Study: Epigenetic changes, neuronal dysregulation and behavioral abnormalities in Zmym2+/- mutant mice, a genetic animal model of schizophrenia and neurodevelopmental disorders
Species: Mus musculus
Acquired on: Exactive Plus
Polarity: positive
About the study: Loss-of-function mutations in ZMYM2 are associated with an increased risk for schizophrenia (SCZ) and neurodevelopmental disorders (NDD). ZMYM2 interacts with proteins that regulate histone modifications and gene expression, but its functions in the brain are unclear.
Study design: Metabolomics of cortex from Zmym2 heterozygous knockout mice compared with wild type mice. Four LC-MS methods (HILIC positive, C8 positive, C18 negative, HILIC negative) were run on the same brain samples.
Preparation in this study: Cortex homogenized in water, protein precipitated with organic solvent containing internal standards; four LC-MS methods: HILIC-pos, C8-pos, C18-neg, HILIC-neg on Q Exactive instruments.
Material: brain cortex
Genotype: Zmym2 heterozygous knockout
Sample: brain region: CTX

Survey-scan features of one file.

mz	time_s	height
774.542	563	4.2e6
808.666	563	8.8e5
840.639	564	3.9e6
798.592	564	3.3e6
797.623	564	7.7e5
796.585	564	2.5e7
838.632	564	2.3e7
818.567	564	2.9e6
576.572	564	1.4e6
841.640	564	7.6e5
594.583	565	4.3e6
860.615	565	1.4e6
616.565	565	1.6e6
895.576	565	1.3e6
612.557	566	5.9e6
617.512	566	3.1e6
626.573	566	1.5e6
836.614	566	2.0e6
776.616	566	1.7e6
814.633	567	2.3e7
772.586	567	1.8e6
805.680	567	1.6e6
785.654	567	1.1e6
864.650	567	8.0e5
800.662	568	1.9e7
782.652	568	5.1e6
822.644	569	3.1e7
811.669	569	2.4e6
686.573	570	1.7e6
755.579	570	1.5e6
691.528	570	1.2e6
831.700	570	9.1e5
704.560	571	3.4e6
746.607	571	3.3e6
748.623	572	1.6e7
848.660	572	1.6e7
826.678	572	7.6e6
808.667	572	2.1e6
770.604	572	1.3e6
810.681	572	1.2e6
562.520	572	9.4e5
890.639	572	2.0e6
864.635	572	9.2e5
778.576	573	2.7e6
638.573	573	1.6e6
822.602	573	1.3e6
643.528	573	1.1e6
676.588	574	7.5e6
802.633	574	1.5e6
628.552	574	1.1e6
341.305	574	9.6e5
662.573	575	2.9e7
667.528	575	2.2e7
683.502	575	3.2e6
804.591	575	1.4e6
864.650	575	1.2e6
678.595	575	9.6e5
684.204	575	2.6e6
767.602	575	8.9e5
806.649	576	1.1e7
784.667	576	5.1e6
593.599	576	4.5e6
802.677	576	3.9e6
668.595	576	8.0e5
824.659	577	6.4e6
646.614	577	1.2e6
730.576	578	1.7e7
752.558	578	2.5e6
772.623	578	2.1e6
812.615	578	1.1e6
832.665	579	2.9e7
790.633	579	1.5e7
774.638	579	3.9e6
848.636	579	1.4e6
840.648	579	1.2e6
841.724	579	8.3e5
780.592	579	2.5e7
810.683	579	2.3e7
802.573	579	3.5e6
792.673	579	2.5e6
679.432	579	1.4e6
782.602	580	4.5e6
796.667	581	1.3e6
824.556	581	7.5e5
836.659	581	8.6e6
814.678	581	4.9e6
579.536	581	1.2e6
867.668	582	1.9e6
824.618	582	1.6e6
756.592	583	4.7e6
804.591	583	1.9e6
866.665	583	3.6e6
809.613	583	8.2e5
628.589	583	1.1e6
778.574	583	7.7e5
816.649	583	1.7e7
787.670	583	7.1e6
614.573	583	2.9e6
838.631	583	1.8e6
774.602	583	1.7e6
619.528	584	2.9e6
786.683	584	9.1e5
808.665	584	2.4e6
813.686	586	1.2e7
835.668	586	2.1e6
820.665	589	3.4e6
806.608	589	1.7e6
798.683	589	1.1e6
838.676	589	8.8e5
644.596	590	1.3e6
842.665	590	3.9e6
622.615	590	1.2e6
846.681	590	7.5e5
645.544	591	3.3e6
640.589	591	3.0e6
654.604	591	1.2e6
833.711	592	1.1e6
866.649	592	1.7e6
850.676	592	3.0e7
828.694	592	1.9e7
810.683	592	5.2e6
859.735	592	7.9e5
648.630	593	6.0e6
630.619	594	1.4e6
670.612	594	3.3e6
732.591	595	8.9e5
656.584	596	1.0e6
776.654	596	9.1e5
801.686	596	8.4e5
808.623	598	1.8e6
892.652	598	8.5e5
758.607	600	5.5e6
780.589	600	9.6e5
794.687	600	1.3e6
834.681	601	2.1e7
812.699	601	1.0e7
830.709	601	1.4e6
853.694	601	1.1e6
760.618	601	9.3e5
850.654	601	8.9e5
818.665	603	1.5e6
647.460	603	8.6e6
864.692	605	1.2e6
784.623	605	1.3e6
647.560	606	1.4e6
642.605	607	7.3e5
815.701	608	3.4e6
836.697	608	2.7e6
814.715	608	9.5e5
758.223	610	1.8e6
844.681	611	7.6e6
866.663	611	7.5e5
846.624	611	7.3e5
870.697	614	2.4e6
672.628	615	1.3e6
650.646	615	8.8e5
878.707	616	7.5e5
760.623	618	7.7e5
684.615	619	8.6e5
786.639	621	8.5e5
858.697	622	8.4e5
846.697	627	7.5e5
872.712	634	7.1e6
828.688	635	1.7e6
814.672	635	6.1e6
819.628	635	6.0e6
835.602	635	1.8e6
550.557	641	1.3e6
832.243	644	1.2e6
578.588	666	8.8e5
833.586	667	8.6e5
812.657	667	7.1e6
817.612	667	3.8e6
826.672	667	2.8e6
795.630	667	1.4e6
882.735	673	2.1e6
903.664	673	7.7e5
887.691	673	2.1e6
906.261	676	9.0e5
441.298	679	1.1e6
419.316	682	3.3e6
768.709	683	1.1e6
794.725	690	1.3e6
799.680	690	7.5e5
782.725	692	1.0e6
820.740	697	1.1e6
450.359	698	1.0e6
808.740	699	1.2e6
801.695	701	1.0e6
796.740	702	1.8e6
880.719	704	2.6e6
885.675	704	1.2e6
894.735	704	9.5e5
980.280	704	8.2e5
896.773	704	2.0e6
901.727	704	1.1e6
834.756	706	7.4e5
822.756	709	2.2e6
827.711	709	1.2e6
369.352	709	9.5e5
927.742	709	9.3e5
922.787	710	1.7e6
810.756	711	1.4e6
848.771	715	1.1e6
853.727	715	7.5e5
874.787	717	8.4e5
836.771	719	9.6e5
824.771	721	3.9e6
838.786	721	1.0e6
829.727	721	1.9e6
845.701	721	7.2e5
924.803	723	1.3e6
929.758	724	8.1e5
850.787	726	3.5e6
855.742	726	2.0e6
864.802	726	8.6e5
338.342	726	7.9e5
900.803	729	7.8e5
876.803	732	1.9e6
881.758	732	1.1e6
369.352	733	7.8e5
902.819	738	1.2e6
907.774	738	7.9e5
852.803	741	2.7e6
857.758	741	1.4e6
883.774	747	1.0e6
878.819	748	1.5e6
880.834	764	8.5e5
316.321	789	2.2e6
236.072	806	1.2e7
237.075	808	1.3e6
289.293	815	1.1e6
288.290	816	5.9e6
363.253	816	7.7e5
228.934	864	1.2e6
